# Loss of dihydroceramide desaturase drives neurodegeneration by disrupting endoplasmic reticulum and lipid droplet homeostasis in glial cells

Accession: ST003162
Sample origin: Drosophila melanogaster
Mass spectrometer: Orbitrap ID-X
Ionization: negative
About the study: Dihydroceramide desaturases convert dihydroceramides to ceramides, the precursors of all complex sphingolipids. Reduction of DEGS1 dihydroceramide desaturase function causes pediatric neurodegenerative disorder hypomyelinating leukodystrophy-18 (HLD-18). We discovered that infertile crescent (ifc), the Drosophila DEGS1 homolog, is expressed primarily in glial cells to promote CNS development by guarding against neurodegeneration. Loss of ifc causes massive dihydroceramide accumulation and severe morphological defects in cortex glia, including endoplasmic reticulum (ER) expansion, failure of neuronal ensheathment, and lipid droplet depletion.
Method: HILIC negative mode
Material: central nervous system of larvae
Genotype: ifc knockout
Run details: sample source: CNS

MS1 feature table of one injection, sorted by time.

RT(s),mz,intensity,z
303,117.929,4.6e3,-
303,174.956,4.4e3,-
303,173.495,4.3e3,-
303,158.035,3.2e3,-
303,115.051,2.8e3,-
303,123.056,2.4e3,-
303,187.060,2.1e3,-
303,127.897,2.0e3,-
303,123.020,1.8e3,-
305,136.051,4.4e3,-
307,180.064,2.1e4,1
307,202.048,1.5e4,-
307,155.046,4.3e3,-
307,73.029,2.9e3,-
307,112.004,2.7e3,-
307,163.040,2.2e3,-
309,245.078,9.7e3,-
309,276.932,7.4e3,-
309,197.808,6.9e3,-
309,125.900,6.2e3,-
309,169.098,5.2e3,-
309,105.936,4.0e3,-
309,391.155,4.0e3,-
309,91.040,3.6e3,-
309,85.004,2.7e3,-
309,135.056,2.5e3,-
309,187.109,2.5e3,-
309,101.061,2.1e3,-
309,99.045,2.0e3,-
311,255.229,1.5e4,-
311,159.031,5.4e3,-
311,117.019,4.8e3,-
311,81.046,3.3e3,-
311,145.050,2.7e3,-
311,185.082,2.5e3,-
311,151.051,2.5e3,-
311,157.087,2.3e3,-
313,181.069,1.2e4,-
313,100.040,2.5e3,-
315,155.046,4.2e3,-
315,158.036,3.1e3,-
315,136.891,2.4e3,-
315,132.868,2.2e3,-
315,74.991,2.1e3,-
315,146.025,2.0e3,-
317,285.046,1.7e4,-
317,363.023,1.4e4,-
317,244.068,1.3e4,-
317,157.052,1.2e4,-
317,96.977,1.0e4,-
317,371.137,8.7e3,-
317,217.049,7.5e3,-
317,203.054,6.1e3,-
317,135.045,5.6e3,-
317,141.030,5.3e3,-
317,320.092,5.3e3,-
317,136.051,4.9e3,-
317,174.957,4.9e3,-
317,163.061,4.4e3,-
317,284.049,4.0e3,-
317,108.020,3.6e3,-
317,207.068,3.6e3,-
317,362.027,3.5e3,-
317,144.975,3.0e3,-
317,123.056,2.6e3,-
317,150.056,2.6e3,-
317,153.030,2.5e3,-
317,94.030,2.5e3,-
317,224.078,2.2e3,-
317,237.091,2.2e3,-
317,131.046,2.2e3,-
317,84.020,1.8e3,-
319,350.049,2.3e4,1
319,141.020,1.4e4,1
319,255.229,1.4e4,-
319,126.903,1.2e4,-
319,161.045,8.8e3,-
319,169.098,6.5e3,-
319,167.058,5.1e3,-
319,94.013,4.8e3,-
319,109.041,4.7e3,-
319,137.035,4.5e3,-
319,143.035,4.2e3,-
319,156.041,3.7e3,-
319,110.025,3.7e3,-
319,199.170,3.0e3,-
319,162.982,3.0e3,-
319,171.102,2.9e3,-
319,127.051,2.9e3,-
319,132.030,2.4e3,-
319,96.985,2.3e3,-
319,87.003,2.2e3,-
319,123.020,2.1e3,-
319,107.050,2.0e3,-
319,135.020,1.9e3,-
321,118.041,4.2e3,-
321,98.967,3.4e3,-
321,73.029,2.5e3,-
322,124.005,1.3e4,-
322,93.035,2.9e3,-
322,139.051,2.6e3,-
322,122.025,2.1e3,-
326,134.894,7.2e3,-
326,79.957,3.4e3,-
326,129.055,3.3e3,-
326,112.040,2.8e3,-
328,197.808,2.2e4,-
328,195.811,1.6e4,-
328,249.022,1.6e4,-
328,271.004,1.4e4,-
328,199.805,1.1e4,-
328,91.029,7.4e3,-
328,335.095,6.5e3,-
328,125.006,4.3e3,-
328,164.000,3.9e3,-
328,98.967,2.9e3,-
328,137.940,2.5e3,-
330,126.001,5.4e3,-
330,110.025,3.1e3,-
330,401.947,2.3e3,-
330,125.009,2.0e3,-
330,304.071,1.9e3,-
332,142.051,4.4e3,-
332,297.973,3.8e3,-
332,136.040,3.1e3,-
332,115.051,2.9e3,-
332,101.061,2.4e3,-
332,99.045,1.9e3,-
334,111.020,5.1e3,-
334,144.975,3.4e3,-
334,115.076,2.4e3,-
334,122.025,2.3e3,-
336,89.024,2.0e4,-
336,118.050,1.9e4,1
336,255.229,1.3e4,1
336,143.035,6.1e3,-
336,129.019,4.5e3,-
336,139.051,3.2e3,-
336,93.035,2.8e3,-
336,94.030,2.7e3,-
336,298.115,2.2e3,-
336,129.038,2.1e3,-
338,141.030,7.1e3,-
338,145.050,6.7e3,-
338,133.041,5.0e3,-
338,336.899,4.4e3,-
338,215.033,4.3e3,-
338,142.041,4.2e3,-
338,292.017,4.0e3,-
338,162.031,3.6e3,-
338,113.024,3.6e3,-
338,208.935,3.5e3,-
338,144.057,3.3e3,-
338,111.056,3.3e3,-
338,158.036,3.2e3,-
338,112.040,3.0e3,-
338,98.967,2.9e3,-
338,132.057,2.8e3,-
338,105.046,2.8e3,-
338,352.064,2.7e3,-
338,131.046,2.3e3,-
338,100.040,2.3e3,-
338,150.056,2.2e3,-
338,153.030,2.2e3,-
338,135.056,2.1e3,-
338,164.046,2.1e3,-
338,110.036,2.0e3,-
338,119.035,1.9e3,-
340,346.048,2.2e4,1
340,95.980,2.0e4,1
340,235.954,1.4e4,-
340,125.900,7.6e3,-
340,92.022,6.0e3,-
340,157.123,5.8e3,-
340,109.041,5.0e3,-
340,276.932,5.0e3,-
340,217.021,3.0e3,-
340,112.004,2.6e3,-
340,249.055,2.6e3,-
340,107.934,2.1e3,-
340,103.015,2.1e3,-
341,76.970,1.8e4,-
341,170.997,5.3e3,-
341,130.051,4.7e3,-
341,132.929,4.0e3,-
341,95.979,3.8e3,-
341,129.056,3.8e3,-
341,127.051,3.6e3,-
341,132.030,3.1e3,-
341,96.960,2.9e3,-
341,195.089,2.5e3,-
341,155.947,2.1e3,-
343,346.046,8.3e3,1
343,368.038,6.3e3,-
343,232.925,5.7e3,-
343,424.034,4.7e3,-
343,154.945,4.0e3,-
343,110.025,3.6e3,-
343,173.045,3.6e3,-
343,124.040,3.4e3,-
343,71.014,2.7e3,-
343,85.004,2.7e3,-
343,86.025,2.6e3,-
343,173.957,2.4e3,-
343,156.944,2.3e3,-
343,134.036,2.0e3,-
345,100.986,8.2e3,-
345,105.936,5.9e3,-
345,242.052,5.3e3,-
345,179.056,4.6e3,-
345,144.066,2.8e3,-
345,361.007,2.4e3,-
345,115.076,2.3e3,-
345,107.050,1.9e3,-
345,110.036,1.8e3,-
347,146.044,1.9e4,-
347,91.029,6.0e3,-
347,125.036,4.6e3,-
347,142.041,3.5e3,-
347,72.993,1.8e3,-
347,84.020,1.8e3,-
349,130.087,2.1e4,-
349,160.025,3.7e3,-
349,154.942,2.5e3,-
349,194.868,2.2e3,-
349,99.045,1.9e3,-
349,176.046,1.9e3,-
351,188.054,1.9e4,-
351,144.067,7.5e3,-
351,357.134,5.4e3,-
351,87.045,3.7e3,-
351,337.063,3.3e3,-
351,98.967,2.9e3,-
351,320.011,2.6e3,-
351,205.072,2.3e3,-
351,100.040,2.1e3,-
351,78.959,1.9e3,-
351,108.045,1.9e3,-
353,315.081,1.8e4,-
353,306.068,1.3e4,-
353,102.055,7.5e3,-
353,475.113,5.4e3,-
353,93.035,2.9e3,-
353,128.033,2.3e3,-
353,150.989,1.8e3,-
354,152.535,2.3e4,-
354,82.030,1.3e4,-
354,141.021,1.1e4,-
354,275.089,1.1e4,-
354,613.163,1.1e4,-
354,96.009,6.5e3,-
354,635.145,6.4e3,-
354,137.035,6.4e3,-
354,102.020,6.1e3,-
354,272.089,6.0e3,-
354,142.051,5.3e3,-
354,133.041,4.6e3,-
354,164.072,4.4e3,-
354,144.975,4.3e3,-
354,81.046,4.0e3,-
354,497.095,3.8e3,-
354,108.020,3.8e3,-
354,144.057,3.4e3,-
354,112.004,3.3e3,-
354,115.051,3.2e3,-
354,101.061,3.2e3,-
354,156.041,3.1e3,-
354,147.043,2.9e3,-
354,85.004,2.7e3,-
354,135.020,2.7e3,-
354,74.991,2.7e3,-
354,122.036,2.6e3,-
354,122.025,2.5e3,-
354,86.025,2.4e3,-
354,187.097,2.2e3,-
354,76.519,2.2e3,-
354,170.046,2.1e3,-
354,207.042,2.0e3,-
354,169.062,1.8e3,-
356,328.059,1.8e4,-
356,154.059,1.2e4,-
356,136.051,8.4e3,-
356,159.031,8.1e3,-
356,107.025,6.6e3,-
356,174.957,6.4e3,-
356,132.020,6.4e3,-
356,155.046,4.9e3,-
356,153.030,3.9e3,-
356,105.046,3.3e3,-
356,162.982,3.1e3,-
356,517.166,3.0e3,-
356,143.036,2.8e3,-
356,123.056,2.8e3,-
356,231.062,2.6e3,-
356,132.056,2.4e3,-
356,100.004,2.0e3,-
356,151.051,2.0e3,-
358,664.120,1.6e4,1
358,117.018,1.6e4,-
358,134.047,1.2e4,-
358,323.097,1.2e4,-
358,155.059,7.2e3,-
358,217.058,6.9e3,-
358,365.150,5.4e3,-
358,73.029,4.7e3,-
358,261.073,4.2e3,-
358,162.031,4.2e3,-
358,331.555,3.9e3,-
358,154.057,3.7e3,-
358,124.051,1.8e3,-
360,331.114,2.2e4,-
360,137.036,1.6e4,-
360,93.045,1.5e4,-
360,309.132,1.2e4,-
360,118.041,9.9e3,-
360,136.052,9.3e3,-
360,106.041,4.7e3,-
360,367.047,4.3e3,-
360,161.046,3.6e3,-
360,318.096,3.6e3,-
360,108.057,3.4e3,-
360,129.056,3.3e3,-
360,115.040,2.8e3,-
362,365.052,1.0e4,-
362,115.051,2.8e3,-
362,256.096,2.4e3,-
363,351.093,1.1e4,-
363,174.035,6.1e3,-
363,115.004,3.7e3,-
363,112.004,2.8e3,-
363,162.067,2.4e3,-
365,132.028,1.5e4,-
365,114.020,1.5e4,-
365,371.071,1.1e4,-
365,196.023,8.6e3,-
365,130.049,7.1e3,-
365,131.035,6.2e3,-
365,112.040,5.7e3,-
365,156.030,3.7e3,-
365,174.032,3.5e3,-
365,162.982,3.5e3,-
365,154.026,2.9e3,-
365,373.074,2.1e3,-
365,259.019,1.9e3,-
365,129.039,1.8e3,-
367,329.061,7.0e3,-
367,144.020,3.1e3,-
367,155.036,2.0e3,-
369,145.060,1.2e4,-
369,99.019,7.7e3,-
369,135.045,6.3e3,-
369,309.082,5.0e3,-
369,154.012,4.9e3,-
371,113.034,4.5e3,-
371,132.057,3.4e3,-
371,82.041,2.1e3,-
373,167.044,6.3e3,-
374,94.980,1.6e4,-
374,146.065,1.5e4,-
374,116.934,5.1e3,-
374,106.041,4.6e3,-
374,144.975,4.4e3,-
374,127.050,3.9e3,-
374,86.025,3.2e3,-
376,829.295,1.8e4,-
376,157.052,1.6e4,-
376,141.021,1.5e4,-
376,88.004,8.8e3,-
376,815.280,8.7e3,-
376,96.009,6.4e3,-
376,540.056,6.4e3,-
376,142.041,6.3e3,-
376,171.102,6.2e3,-
376,172.958,6.0e3,-
376,109.041,6.0e3,-
376,118.041,5.4e3,-
376,154.026,5.1e3,-
376,129.019,5.0e3,-
376,171.067,4.8e3,-
376,191.056,4.5e3,-
376,155.046,4.1e3,-
376,115.040,3.9e3,-
376,165.030,3.6e3,-
376,78.959,3.5e3,-
376,85.004,3.5e3,-
376,122.036,3.3e3,-
376,150.031,3.2e3,-
376,101.061,3.0e3,-
376,145.041,2.9e3,-
376,87.003,2.9e3,-
376,173.082,2.4e3,-
376,140.035,2.3e3,-
376,143.025,1.8e3,-
378,284.268,2.2e4,1
378,85.277,2.2e4,-
378,255.229,1.9e4,-
378,401.130,1.9e4,-
378,134.047,1.6e4,-
378,148.040,1.5e4,-
378,159.031,1.3e4,-
